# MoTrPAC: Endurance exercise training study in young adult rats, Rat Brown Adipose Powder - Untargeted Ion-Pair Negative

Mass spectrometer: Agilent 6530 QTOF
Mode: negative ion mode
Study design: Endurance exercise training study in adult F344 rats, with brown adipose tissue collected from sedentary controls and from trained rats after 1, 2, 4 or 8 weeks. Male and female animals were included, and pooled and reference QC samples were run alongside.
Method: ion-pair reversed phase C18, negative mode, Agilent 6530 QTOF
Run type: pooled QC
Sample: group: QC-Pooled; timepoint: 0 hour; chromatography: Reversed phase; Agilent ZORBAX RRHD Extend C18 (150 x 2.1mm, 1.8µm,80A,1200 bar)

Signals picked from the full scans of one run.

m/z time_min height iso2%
505.974 7.91 2.3e3 -
442.983 7.91 2.1e3 -
832.986 7.91 1.9e3 -
161.913 7.93 2.2e3 -
216.988 8.00 4.1e3 -
1034.061 8.00 3.3e3 -
1056.040 8.00 2.7e3 -
780.122 8.00 2.2e3 -
234.959 8.00 2.1e3 -
1065.039 8.01 7.4e3 -
368.995 8.01 5.0e3 -
517.001 8.01 3.3e3 -
801.989 8.01 3.1e3 -
434.041 8.01 3.0e3 -
532.007 8.01 2.3e3 -
516.958 8.01 1.8e3 -
450.994 8.01 1.8e3 -
453.967 8.01 1.7e3 -
410.006 8.03 8.4e3 -
1117.039 8.03 8.0e3 21
1102.030 8.03 6.0e3 -
446.933 8.03 4.5e3 -
810.982 8.03 4.4e3 -
444.981 8.03 4.3e3 -
1087.019 8.03 3.3e3 -
1076.563 8.03 2.3e3 -
795.972 8.03 2.3e3 -
1065.575 8.03 1.9e3 -
349.063 8.03 1.9e3 -
816.998 8.05 6.5e3 -
1110.068 8.05 4.8e3 -
832.009 8.05 3.9e3 -
727.064 8.05 3.4e3 -
461.944 8.05 3.0e3 -
980.950 8.05 2.7e3 -
447.996 8.05 2.5e3 -
78.954 8.05 2.1e3 -
466.003 8.05 2.1e3 -
754.008 8.05 1.8e3 -
217.003 8.11 3.8e3 -
